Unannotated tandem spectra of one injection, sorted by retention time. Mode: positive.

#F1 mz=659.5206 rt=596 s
105.0722: 1814
133.0820: 2418
153.0050: 1485
157.1236: 1511
177.1137: 2015
184.0731: 1612
185.1359: 2141
205.1038: 1738
225.1538: 1537
227.1236: 1940
248.2482: 1561
284.9935: 1587
431.3099: 1889
444.3698: 1788
447.3469: 2795
461.3698: 1561
502.4258: 1537
659.5229: 9999

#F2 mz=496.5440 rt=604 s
100.0761: 1380
134.0849: 1452
167.1268: 1573
187.0361: 9999
190.0468: 1428
197.1153: 1622
205.0409: 1356
211.1714: 1526
247.1310: 1428
254.2801: 4116
258.2974: 1404
307.2954: 1573
376.3607: 1549
388.3982: 1380
453.3320: 1937
494.2206: 1526
494.5623: 2494
496.5411: 7382

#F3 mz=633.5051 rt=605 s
109.0972: 810
124.1271: 745
132.1062: 713
133.0858: 702
166.0879: 821
211.0937: 799
355.2819: 1825
377.2622: 1727
383.3112: 2364
405.2952: 875
510.5540: 875
523.3939: 702
523.4708: 1954
523.5530: 745
524.4691: 886
545.4482: 723
631.4851: 3315
633.5070: 9999

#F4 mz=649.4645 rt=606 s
99.0807: 868
107.0908: 756
213.0736: 1172
235.7782: 823
252.2690: 1330
261.2229: 1026
262.2526: 2435
263.2511: 1037
264.2646: 9999
265.2661: 2131
280.2659: 1871
282.2747: 1150
283.2814: 1082
337.2751: 767
427.7180: 845
589.4482: 1229
647.4546: 4384
649.4646: 7519

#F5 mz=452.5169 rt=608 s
113.0417: 778
123.1193: 778
135.0027: 767
137.0590: 778
141.0718: 767
149.1327: 1050
169.0416: 802
186.8327: 825
187.0343: 1579
191.1172: 967
228.2300: 1085
254.2821: 1073
255.2844: 908
258.2831: 767
350.3712: 1745
392.1684: 755
437.3496: 1167
452.5168: 9999

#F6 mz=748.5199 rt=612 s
135.1191: 2658
154.1008: 3470
164.0063: 3175
184.0718: 9043
199.1495: 2769
203.0704: 2769
221.1391: 3026
226.9467: 2805
251.0882: 8491
252.0896: 3616
320.1475: 6608
338.6728: 3285
385.2711: 9999
689.5101: 2915
703.4661: 3837
745.5347: 3470
746.5289: 2694
746.8477: 9524

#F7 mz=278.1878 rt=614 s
84.0876: 1593
129.0696: 1527
137.0965: 1460
149.0227: 2146
159.1033: 1527
170.0981: 1504
171.1021: 1593
186.1259: 5595
186.1572: 1527
205.1027: 2566
222.1222: 2168
233.1214: 2013
234.1266: 9999
235.1303: 1637
248.1384: 2788
249.1479: 2700
262.1560: 4646
278.1886: 3982

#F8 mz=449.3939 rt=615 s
111.0807: 9140
121.0639: 8998
121.1009: 8144
125.0592: 8427
137.0965: 7426
172.1236: 7714
182.0873: 7426
198.0324: 8427
228.2665: 8144
242.2780: 7143
251.1572: 7284
256.2991: 8285
307.2685: 8715
387.2916: 7572
399.0605: 8857
406.3922: 8144
447.2867: 9999
447.3349: 7997

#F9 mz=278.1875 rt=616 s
105.0698: 1776
149.0197: 2236
158.0987: 2269
159.1008: 1760
163.0767: 1167
186.1227: 4770
200.1422: 1859
201.1475: 1859
205.0982: 1595
206.0977: 2614
220.1595: 1135
221.1213: 1644
234.1265: 9999
235.1301: 1332
236.1423: 1167
249.1475: 2614
262.2008: 1184
278.1892: 2583

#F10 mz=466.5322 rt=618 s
97.1003: 669
117.0710: 693
132.0172: 693
164.0781: 681
171.1422: 843
181.0815: 704
181.1549: 669
242.2848: 751
243.2843: 646
251.1317: 808
255.7232: 796
258.2788: 727
273.0807: 658
287.1701: 1882
332.3491: 669
427.4056: 751
450.2642: 739
466.5334: 9999

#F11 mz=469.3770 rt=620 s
104.9716: 1088
123.0408: 737
124.0894: 714
137.0567: 873
139.0348: 657
214.2518: 703
242.2806: 1088
258.2754: 793
265.1795: 839
287.1708: 3005
288.2307: 918
336.2339: 703
413.4625: 680
466.2843: 748
466.5318: 7890
467.3863: 691
467.5362: 9999
467.6545: 760

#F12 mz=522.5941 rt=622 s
128.1430: 380
142.0486: 374
165.1032: 363
226.2515: 657
253.0221: 392
254.0887: 380
254.2823: 2350
255.2835: 449
260.1702: 369
270.2823: 369
270.3100: 420
282.3142: 1360
338.2162: 438
365.1778: 380
436.4857: 449
437.5361: 392
492.5474: 640
522.5947: 9999

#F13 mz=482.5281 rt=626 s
96.0923: 1129
146.0303: 1147
164.0959: 1257
203.1444: 1129
215.1797: 1384
222.1634: 1184
226.2520: 1931
238.2477: 2732
251.2136: 1221
254.2812: 1931
258.2744: 1748
273.1332: 1238
282.3087: 1221
385.2323: 1257
464.5171: 5590
480.3911: 1584
480.5109: 3332
482.5283: 9999

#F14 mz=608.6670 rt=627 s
163.0993: 912
165.1211: 1203
166.0914: 873
177.1138: 820
282.1752: 912
282.3115: 9999
296.3369: 860
395.4309: 926
445.1833: 912
454.5006: 1138
455.4925: 1310
520.5816: 1799
522.5959: 1283
538.5940: 873
554.5917: 939
605.4601: 886
606.4491: 965
608.6750: 1190

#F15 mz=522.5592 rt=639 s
102.0606: 1666
109.0995: 1233
165.0830: 1324
217.1936: 1256
224.0609: 1278
238.2480: 1346
250.2492: 1918
254.2789: 1804
264.2682: 2077
270.3124: 1393
272.0243: 1346
282.3106: 2854
301.1942: 1416
407.3826: 1346
436.4861: 1278
462.3830: 1278
504.4738: 1369
522.5602: 9999

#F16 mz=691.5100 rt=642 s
123.0465: 1349
125.0655: 963
162.9926: 1033
167.0388: 1016
220.1029: 963
241.1186: 998
282.1448: 1401
357.1239: 1033
383.3070: 1068
397.2786: 1120
451.2976: 1191
549.4005: 2014
550.5120: 998
577.3711: 928
630.4742: 945
643.6540: 945
689.4958: 3047
691.5151: 9999

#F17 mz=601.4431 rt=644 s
91.1029: 882
111.1206: 809
124.0875: 833
258.2408: 944
263.2350: 1250
293.1317: 796
299.2208: 2475
302.2923: 784
321.2066: 1164
351.1844: 1335
407.3159: 1532
409.3311: 1189
429.2955: 1372
430.2985: 944
491.4023: 2108
492.4387: 895
599.5388: 1335
601.4458: 9999

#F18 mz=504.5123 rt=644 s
109.0061: 935
121.0683: 701
190.0968: 738
221.1161: 762
237.0713: 676
253.0920: 615
261.2457: 627
265.1024: 910
321.1466: 726
346.1996: 627
438.2365: 750
447.4179: 713
461.3578: 726
465.1913: 689
501.3950: 1021
502.4268: 762
502.4669: 738
504.5135: 9999

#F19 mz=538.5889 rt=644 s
124.0875: 1919
135.1139: 2256
198.2198: 1953
251.2706: 2290
254.2798: 9999
255.2859: 6630
257.1463: 1986
268.2967: 5014
279.2847: 2895
282.3109: 9931
286.2750: 2054
311.2831: 2256
465.5268: 1986
482.5243: 2929
492.5452: 7270
496.5007: 2020
536.5748: 2221
536.6091: 5556

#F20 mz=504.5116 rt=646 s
97.1091: 1086
118.9735: 887
149.1331: 933
173.0794: 826
177.1591: 1040
181.0882: 810
185.1336: 917
187.1784: 871
188.0851: 1086
268.8765: 1055
275.1446: 1040
279.2483: 963
461.2939: 933
461.3537: 841
496.8951: 963
502.3804: 1437
502.4548: 856
504.5110: 9999

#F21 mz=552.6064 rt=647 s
197.0768: 1274
226.2512: 3015
254.2823: 7538
255.2859: 2907
268.2952: 1885
270.2816: 1454
282.3145: 9999
283.3121: 6049
309.1284: 1311
377.2145: 1274
380.4179: 1221
464.5154: 3823
465.5301: 1598
482.5255: 1490
493.5551: 1598
496.5782: 1221
506.5652: 1723
521.5864: 1221

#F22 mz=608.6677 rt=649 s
149.0455: 1224
167.0545: 848
170.1368: 827
203.7796: 881
239.0923: 2352
281.0468: 1128
282.3109: 9999
283.3145: 2771
285.0070: 2180
352.3920: 1203
355.0666: 3684
356.0731: 1095
418.9937: 1407
496.5489: 1138
520.5815: 1182
538.5900: 1009
555.5847: 806
608.6595: 1246

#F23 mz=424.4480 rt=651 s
122.1027: 1064
123.0423: 1880
123.0798: 1117
169.0523: 1135
176.1497: 1170
181.0818: 1950
200.2043: 2553
214.2100: 1170
228.2265: 1631
235.2506: 1046
277.1924: 1170
306.1822: 1135
335.1782: 1117
371.1699: 1400
405.2388: 1081
408.3499: 1205
422.2501: 1188
424.4492: 9999

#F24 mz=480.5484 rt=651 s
121.0682: 939
125.0198: 718
127.0967: 742
151.1423: 753
165.0472: 834
231.1740: 776
249.1136: 730
254.2801: 3430
258.2853: 742
263.1284: 707
270.2764: 753
301.1355: 1124
350.3774: 1993
380.2084: 730
436.4737: 753
464.4753: 1043
478.8765: 742
480.5506: 9999

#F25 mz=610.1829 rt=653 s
149.0443: 1598
221.0817: 4094
225.0446: 1431
239.0961: 4306
240.0922: 2390
268.9854: 1492
282.3134: 9999
283.2695: 1446
283.3173: 3713
285.0083: 2221
311.2897: 2131
355.0683: 5615
356.0691: 1842
357.0654: 4277
415.0453: 1416
492.5526: 2040
520.5840: 2344
608.6639: 1598

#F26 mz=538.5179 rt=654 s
252.2662: 1291
253.2666: 404
254.2818: 471
264.2668: 9999
265.2694: 2020
266.2719: 232
282.2764: 1670
282.3114: 421
283.2806: 345

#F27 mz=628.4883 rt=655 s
124.0911: 1334
181.0479: 745
181.0827: 1086
194.0829: 713
239.0862: 868
263.1154: 662
282.3165: 1199
298.2757: 682
371.2119: 920
523.5900: 910
536.0302: 848
560.4996: 9999
560.6015: 672
561.4413: 1769
561.5089: 4353
561.5981: 693
562.5078: 1158
563.4231: 910

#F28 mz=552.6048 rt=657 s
121.0682: 792
179.1089: 781
226.2481: 925
254.2819: 5888
255.2860: 814
266.2817: 1327
268.2981: 1081
270.2976: 948
282.3122: 9999
283.3173: 1092
297.3395: 836
464.5199: 1226
465.5361: 992
483.5213: 959
492.5460: 903
497.5641: 1081
520.5774: 870
550.6224: 1349

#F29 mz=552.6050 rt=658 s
124.0519: 1151
192.0749: 1115
209.0771: 1456
225.0734: 1151
226.2500: 3957
231.2796: 1241
254.2815: 8886
255.2874: 3435
280.2552: 1187
282.3133: 9999
283.3179: 1493
284.3163: 1115
296.3235: 1115
506.5598: 1565
520.5764: 1493
538.5226: 1313
550.6267: 2014
552.6091: 1853

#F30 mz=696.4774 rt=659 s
209.0762: 1090
235.0634: 1454
253.0685: 3459
264.2580: 1142
266.1387: 1090
267.2489: 1003
283.2666: 1297
297.3427: 986
309.1317: 1038
343.1436: 1229
496.0175: 1211
551.3198: 1522
560.4993: 9999
561.5030: 4030
607.3895: 1505
608.3988: 1833
662.2547: 1038
693.5640: 1194

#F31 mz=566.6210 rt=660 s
122.0851: 1245
177.8262: 1411
211.0910: 1328
226.2448: 2179
254.2810: 1847
263.2497: 1660
266.2458: 1307
268.3051: 2842
279.1184: 1266
282.3134: 7446
283.3194: 1805
288.2614: 1411
311.2914: 9999
369.2968: 1245
478.5342: 1494
492.5497: 1867
510.5583: 1764
563.5008: 1784

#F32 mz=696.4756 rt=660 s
109.0683: 905
132.0981: 845
133.1066: 1041
329.1573: 845
365.1818: 995
383.3178: 995
508.1994: 814
551.3058: 875
560.2141: 1146
560.3694: 950
560.5007: 9999
560.5590: 1357
560.6108: 1011
561.5032: 1885
562.5016: 1523
607.3896: 1312
663.4500: 829
664.4496: 1146

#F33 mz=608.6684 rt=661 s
133.0884: 1308
135.1204: 1514
139.0276: 1066
156.1706: 1345
163.0026: 1383
181.2268: 1047
232.2657: 1570
240.2643: 1682
271.1162: 1345
282.3098: 9999
283.3124: 3178
311.2982: 1196
478.5535: 1159
480.2335: 1177
482.5240: 1066
496.5346: 1121
520.5884: 1720
574.5972: 1177

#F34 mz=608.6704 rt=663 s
140.1123: 1351
151.0928: 1659
177.1117: 1754
193.0783: 1422
204.1366: 1564
227.2639: 1991
268.2900: 2228
269.3049: 1659
282.3116: 9999
283.3140: 3127
285.2344: 1564
296.3338: 2678
298.3331: 1374
309.2425: 1540
349.3823: 1706
454.4905: 2417
521.5162: 1540
538.5873: 2109

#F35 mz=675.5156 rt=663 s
95.0882: 1438
109.1219: 2020
120.9890: 1896
124.0914: 1333
189.0915: 1374
250.1459: 1312
267.1538: 1395
282.3179: 1479
322.2517: 1438
324.1873: 1374
385.3326: 1395
424.3073: 1333
424.4588: 1645
551.3238: 2063
607.3881: 1979
663.4617: 1291
673.5431: 1500
675.5175: 9999

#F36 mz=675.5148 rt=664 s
109.0704: 1520
137.1034: 1496
164.0299: 1472
250.8138: 1924
286.1326: 1496
321.2386: 2162
327.4033: 1828
356.3549: 1828
391.2367: 1520
419.2859: 2232
551.3322: 1639
588.4630: 1687
607.3878: 4514
661.6567: 1520
663.4560: 4013
673.4928: 2328
673.5516: 1733
675.5170: 9999

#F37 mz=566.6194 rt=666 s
122.0816: 3303
124.0896: 1339
226.2480: 1252
250.2516: 1860
254.2821: 2347
255.2811: 2174
262.2512: 3774
263.2514: 2243
268.2977: 1443
280.2564: 1791
282.3135: 4555
283.2617: 1426
309.1353: 1252
311.2922: 9999
388.3412: 2069
464.5130: 1948
510.5533: 1356
566.6221: 1339

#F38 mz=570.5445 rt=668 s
104.0709: 400
122.0816: 1509
124.0915: 521
127.1120: 588
155.1424: 623
211.2013: 478
254.2814: 478
282.3142: 404
283.2599: 1627
283.3199: 392
299.2188: 1160
311.2919: 9999
312.2954: 2842
327.2482: 819
328.2573: 643
388.3377: 964
439.3744: 964
570.5440: 901

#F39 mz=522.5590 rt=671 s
94.0768: 507
108.9003: 493
191.1780: 542
200.2314: 514
226.2516: 591
240.2651: 556
254.2825: 1858
268.2962: 767
271.2773: 507
282.3138: 2491
282.3503: 612
283.3199: 845
313.1676: 500
362.2932: 493
435.2082: 570
464.5229: 690
478.5334: 514
522.5620: 9999

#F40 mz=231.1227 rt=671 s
60.0217: 1247
68.9871: 1289
107.0724: 1332
109.0808: 1184
122.0837: 1352
123.1195: 1163
130.0674: 1184
131.0592: 1184
146.1142: 1289
148.0854: 9999
149.0802: 2093
173.0699: 1141
174.1037: 1163
189.1138: 1712
190.1010: 3130
193.0984: 1163
199.1023: 1332
206.0133: 1184

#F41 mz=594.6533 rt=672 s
85.8850: 1754
211.0940: 1885
226.2576: 2173
237.1110: 1937
254.2822: 4816
258.2694: 1649
268.2975: 6152
269.2993: 1675
282.3115: 9999
283.3176: 2408
311.3270: 1806
323.2480: 1910
381.3993: 1623
411.3439: 1649
490.5360: 1806
492.5496: 3037
534.5587: 1649
538.5878: 4267

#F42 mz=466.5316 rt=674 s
132.0103: 1390
151.1518: 1434
171.1415: 1390
177.0820: 1368
184.0907: 1523
223.1153: 1390
226.2498: 2274
226.2767: 1302
227.1266: 1633
242.2826: 1280
247.0907: 1390
254.2801: 2053
279.1547: 1501
307.1502: 1324
349.1974: 1280
369.1540: 1324
464.4919: 1699
466.5340: 9999

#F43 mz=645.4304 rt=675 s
121.0146: 1788
124.0850: 1159
184.0718: 1126
227.1955: 1126
255.2273: 1341
283.2633: 1506
286.1624: 1142
299.2148: 1506
321.2044: 1871
349.2246: 1307
489.3836: 1324
577.4419: 9999
578.3489: 1407
578.4406: 2367
578.5210: 1722
579.4458: 1457
630.6092: 1374
631.6279: 1076

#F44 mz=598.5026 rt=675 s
109.1035: 2157
155.1416: 4797
254.2793: 4516
282.3082: 2309
284.3227: 1548
295.2723: 1726
299.2201: 9999
300.2227: 2385
327.2495: 1700
355.3007: 1878
381.3043: 2690
409.3326: 4721
410.3325: 1827
411.3516: 4138
465.3905: 2563
492.5435: 2920
493.4257: 5634
493.5521: 3349

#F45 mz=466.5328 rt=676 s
100.1100: 1428
153.1230: 1604
189.1083: 1340
198.2250: 1692
235.0948: 1516
240.2611: 1846
242.2775: 1340
254.2847: 2131
255.2863: 1472
258.2786: 1274
275.1373: 1362
296.3290: 1274
380.4250: 1736
389.1982: 1274
422.3452: 1340
447.3834: 1296
464.3333: 1538
466.5327: 9999

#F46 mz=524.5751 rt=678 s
45.9025: 900
126.0833: 969
131.0709: 942
217.1959: 983
243.2870: 942
249.1506: 900
254.2811: 6064
254.7128: 997
255.2837: 1606
282.3131: 7616
283.3125: 1205
436.4865: 928
460.9380: 1108
492.5487: 1094
517.9369: 942
521.0675: 1080
522.5610: 7074
522.5925: 9999

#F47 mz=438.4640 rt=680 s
97.0767: 1099
102.8954: 1153
103.0386: 1391
108.0802: 1208
123.0416: 1025
139.1144: 952
175.0379: 989
191.0650: 1025
214.0584: 970
214.2148: 1922
230.0386: 1117
237.1198: 1062
242.2448: 1776
275.2362: 1099
342.9628: 1099
394.3680: 989
396.2888: 1080
438.4648: 9999

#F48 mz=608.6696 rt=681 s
112.0987: 603
131.0754: 603
168.0583: 612
227.1893: 612
231.1281: 649
250.2626: 658
254.2804: 612
282.3133: 9999
283.3162: 1544
284.2923: 722
296.3290: 914
454.5003: 685
482.5332: 685
520.5742: 1152
521.5847: 1115
543.5242: 740
606.5422: 1033
608.6699: 685

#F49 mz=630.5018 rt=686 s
121.0985: 1215
139.0744: 1172
164.1466: 1450
197.0791: 1236
237.1074: 1514
238.1461: 1172
291.2519: 1471
321.0602: 1258
325.1529: 1236
349.2333: 1258
423.4812: 1535
457.3306: 1385
541.4338: 1279
562.5123: 9999
563.5196: 3559
563.5960: 1279
613.9779: 1471
627.5495: 1279

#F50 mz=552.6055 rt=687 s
226.2517: 1284
240.2674: 2141
250.2456: 1160
252.2653: 1478
254.2813: 7763
255.2809: 1215
264.2651: 8261
268.2946: 2030
270.3117: 1105
282.2771: 3010
282.3135: 9999
283.3204: 2693
296.3330: 1354
464.5259: 1905
465.5211: 1077
482.5265: 1754
492.5495: 1271
550.6309: 1243

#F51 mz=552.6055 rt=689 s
226.2487: 1269
227.2529: 1243
250.2464: 1617
252.2644: 1123
254.2828: 6352
264.2645: 8329
265.2701: 3596
268.2974: 2073
282.2765: 3088
282.3116: 9999
283.2790: 1189
283.3173: 2768
296.3393: 1296
464.5162: 2259
482.5224: 1644
492.5487: 1898
493.5577: 1617
552.6072: 1871

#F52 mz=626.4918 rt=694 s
91.0554: 1034
105.0764: 740
123.0996: 781
129.0921: 791
165.0892: 6376
165.1314: 730
181.1003: 1034
182.1676: 811
198.1257: 9999
199.1316: 1572
200.1311: 760
205.1239: 1328
282.3148: 2595
520.5744: 1612
521.5781: 994
623.3802: 882
623.5269: 740
624.6613: 730

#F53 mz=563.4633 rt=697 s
99.0827: 1306
114.0944: 1267
181.0480: 1365
201.1607: 1286
240.3049: 1189
256.2258: 1169
259.1646: 1482
275.2928: 1189
282.3115: 9999
308.2797: 1130
335.2557: 1267
460.5169: 1150
510.5546: 2749
511.5750: 1578
520.5837: 1774
535.1978: 1228
561.3896: 2164
563.4642: 3547

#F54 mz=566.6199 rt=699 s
102.0625: 1172
123.0819: 1136
226.9501: 1172
254.2816: 3393
282.3134: 7582
283.3189: 3198
291.2287: 1350
309.2260: 1172
311.2910: 9999
365.1854: 1243
436.4826: 1616
510.5572: 1581
511.5623: 1616
516.4732: 1225
522.5988: 1296
563.4177: 1190
563.4731: 1759
564.4724: 2167

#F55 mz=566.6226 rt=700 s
97.0648: 1051
219.1041: 1288
244.2458: 1084
254.2787: 1169
268.3058: 1406
282.3128: 9999
283.2605: 1797
283.3203: 1492
291.1228: 1271
296.3291: 1152
311.2922: 8251
311.3464: 1254
324.3629: 1152
482.5263: 1136
506.5592: 1559
510.5605: 1559
520.5774: 1220
563.4677: 1373

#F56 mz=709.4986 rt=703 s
107.0928: 1434
167.1758: 1349
184.0725: 1434
186.0739: 3127
193.0788: 1242
201.0871: 1371
223.1539: 1349
254.2787: 1391
309.2778: 2226
338.3293: 1242
363.2846: 1221
369.2877: 1456
383.2021: 1199
466.4045: 1670
467.2849: 1391
641.5095: 9999
642.5134: 2805
706.5744: 1970

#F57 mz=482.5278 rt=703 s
97.0768: 1579
124.0872: 1439
125.0189: 1415
138.0645: 1533
139.0418: 1391
162.9952: 1344
164.1137: 1368
209.0798: 1415
215.1257: 1650
258.2712: 1650
265.1892: 1533
286.3037: 1627
308.7645: 1344
347.1797: 1415
349.2049: 1391
464.5166: 1510
480.5451: 9999
482.5290: 5024

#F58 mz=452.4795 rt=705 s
95.0855: 881
109.1027: 868
123.0464: 1566
125.1055: 763
137.0961: 816
165.0493: 763
187.0445: 855
222.1926: 710
228.2262: 1066
250.1337: 671
256.2570: 684
280.2916: 698
297.1604: 842
304.8542: 671
363.1705: 829
384.1790: 698
449.2221: 803
452.4820: 9999

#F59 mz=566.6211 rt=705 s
242.2471: 3447
254.2816: 2966
265.2634: 1747
282.3135: 8734
283.2598: 1471
283.3189: 5815
284.2989: 1816
310.3414: 1471
311.2912: 9999
325.1548: 1816
326.7374: 1494
454.5123: 1564
478.5360: 1747
510.5612: 4758
511.5746: 1494
520.5753: 2690
564.6224: 1471
566.6172: 2942

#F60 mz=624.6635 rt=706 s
111.0953: 1471
141.1262: 1344
165.0981: 1806
170.1523: 1302
209.0780: 1492
240.2646: 2416
282.3116: 9999
283.3188: 2961
314.3573: 1449
481.1494: 1576
492.5562: 2710
520.5813: 5439
521.5900: 1932
606.6601: 1387
622.0276: 9853
622.6757: 1827
623.0320: 4033
624.6647: 2920

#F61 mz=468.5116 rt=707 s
95.0836: 1500
123.0486: 1319
125.0188: 1400
131.0822: 1240
180.1073: 1220
186.1919: 1440
220.0615: 1280
223.1447: 1420
226.2491: 2140
240.2606: 2280
244.2572: 1479
248.1696: 1520
254.2807: 4899
282.3124: 1400
322.2223: 1440
450.4948: 2619
466.5370: 2459
468.5146: 9999

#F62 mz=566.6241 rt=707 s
135.0442: 1448
168.9537: 1448
189.1272: 1470
226.2486: 1798
240.2581: 1514
242.2453: 2040
254.2797: 5107
267.1086: 1908
268.2951: 2390
282.3104: 9013
283.2606: 2390
283.3166: 4233
298.1446: 1732
311.2921: 9999
464.5427: 1600
478.5352: 1492
510.5534: 3005
566.6164: 2697

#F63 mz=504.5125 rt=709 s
83.9507: 882
120.0814: 603
124.0871: 847
125.0827: 626
148.0883: 847
153.0515: 765
177.0474: 638
179.1776: 684
181.1171: 638
183.0913: 777
201.1602: 719
236.1229: 638
290.2521: 626
298.3061: 592
427.2735: 696
478.5710: 626
502.5769: 742
504.5131: 9999

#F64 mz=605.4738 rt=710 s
127.1111: 1803
155.1426: 1783
165.1622: 1348
183.1725: 2068
282.3150: 9999
311.1483: 1897
355.2799: 1461
371.1625: 1404
377.2638: 2561
383.3118: 5712
384.3226: 1632
405.3021: 2505
411.3468: 2866
433.3336: 1518
439.3755: 2732
461.3615: 1423
520.5806: 1442
605.4732: 7436

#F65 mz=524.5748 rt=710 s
98.1038: 920
137.1058: 963
226.2485: 2110
252.0590: 991
254.2840: 9999
255.2868: 2153
268.3001: 2436
270.3125: 1133
282.3130: 8598
283.3190: 1813
309.1669: 935
437.4909: 1274
469.5142: 920
492.5538: 1119
494.5095: 935
504.9339: 949
521.5921: 1289
522.5955: 3894

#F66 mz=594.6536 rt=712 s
169.1068: 2311
177.1142: 2278
181.0883: 2243
252.2675: 2278
254.2814: 9999
255.2960: 2607
268.2972: 3235
296.3291: 3169
311.2914: 4951
325.1525: 2210
352.3629: 2178
379.2252: 2178
449.3040: 2541
482.5308: 2773
492.5646: 2376
511.5756: 2442
538.5896: 3596
539.5926: 3200

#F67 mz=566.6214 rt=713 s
216.9652: 1371
226.2831: 1391
232.0786: 1351
240.2666: 1391
242.2489: 1774
254.2792: 3628
268.3004: 2036
282.3140: 6469
283.3183: 2741
284.9135: 1371
298.3618: 1754
311.2939: 9999
352.4023: 1432
365.1897: 1451
492.5513: 2661
510.5604: 1936
521.5863: 2479
566.6282: 1351

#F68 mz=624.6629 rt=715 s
84.9005: 2507
181.0185: 2175
253.0777: 2265
254.2820: 4863
282.2745: 2386
282.3132: 9423
283.3164: 3654
296.3279: 2568
327.2531: 6161
437.3708: 2961
493.4167: 4411
511.5612: 3020
520.5783: 9999
521.5800: 2839
522.6094: 2386
622.0264: 8578
622.6912: 2749
624.6588: 2839

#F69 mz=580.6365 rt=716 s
139.1100: 1584
166.0933: 1466
177.1298: 1371
195.0562: 1442
209.1146: 1701
241.2813: 1442
254.2824: 7089
255.2912: 2246
269.2982: 1371
269.3263: 1560
282.3140: 9999
283.3267: 2127
284.0786: 1512
297.3394: 1466
390.1995: 1371
409.2140: 1584
443.2691: 1512
492.5540: 4846

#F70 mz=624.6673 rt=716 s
153.0568: 1698
254.2843: 3374
282.2756: 1866
282.3122: 6533
283.3185: 2368
327.2528: 2153
437.3616: 2966
492.5464: 3276
493.4240: 1675
493.5602: 2296
520.5816: 6840
521.5839: 4233
539.5845: 2106
622.0340: 9999
622.1035: 2081
622.6862: 1770
623.0383: 2656
624.6586: 4711

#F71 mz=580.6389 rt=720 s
124.1093: 1214
151.0785: 1276
223.9176: 1255
233.0451: 1357
240.2654: 1399
254.2831: 2037
270.3151: 1789
282.3132: 9999
284.3159: 2119
293.1379: 1440
311.3440: 1214
346.2321: 1276
393.2123: 1338
454.4908: 1255
493.5479: 1666
510.5582: 3313
511.5592: 2593
524.5812: 1276

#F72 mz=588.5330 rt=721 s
151.1469: 754
163.0738: 793
176.0307: 882
189.0481: 703
193.0069: 1074
207.0984: 754
220.0175: 627
241.0322: 614
263.0441: 677
277.1721: 703
279.1247: 818
283.1173: 908
283.2611: 601
369.1424: 627
489.4206: 742
504.8260: 677
534.4612: 716
588.5319: 9999

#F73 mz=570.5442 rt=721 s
124.1226: 648
131.1689: 616
133.0995: 732
242.1259: 616
242.2436: 945
264.2659: 1826
265.2697: 2907
271.2768: 754
283.2654: 945
285.2906: 722
305.2884: 658
307.1738: 913
311.2909: 9999
312.3001: 2145
313.2971: 1030
512.5635: 658
530.5317: 881
554.1465: 743

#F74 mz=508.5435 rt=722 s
124.0879: 1797
197.0737: 1348
223.0924: 1324
226.2536: 2269
240.2614: 1442
254.2779: 1418
256.2685: 1655
277.2250: 1442
282.3167: 1466
302.1430: 1489
313.1635: 1324
393.1610: 1418
400.2676: 1442
461.5575: 1726
464.5165: 1512
465.5346: 1418
505.5159: 3877
508.5424: 9999

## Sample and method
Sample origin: Homo sapiens
Acquired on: maXis
Preparation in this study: Sputum metabolites extracted with ethyl acetate and methanol; LC-MS/MS on a maXis qTOF; molecular networking in GNPS.
Study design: Sputum samples from a single cystic fibrosis patient were collected under a rapid response clinic during acute exacerbation events. The metabolomes of sputum at different collection times are profiled to track changes in the lung microbial and host metabolites.
Clinical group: cystic fibrosis
Material: sputum
Study: Rapid Response CF94
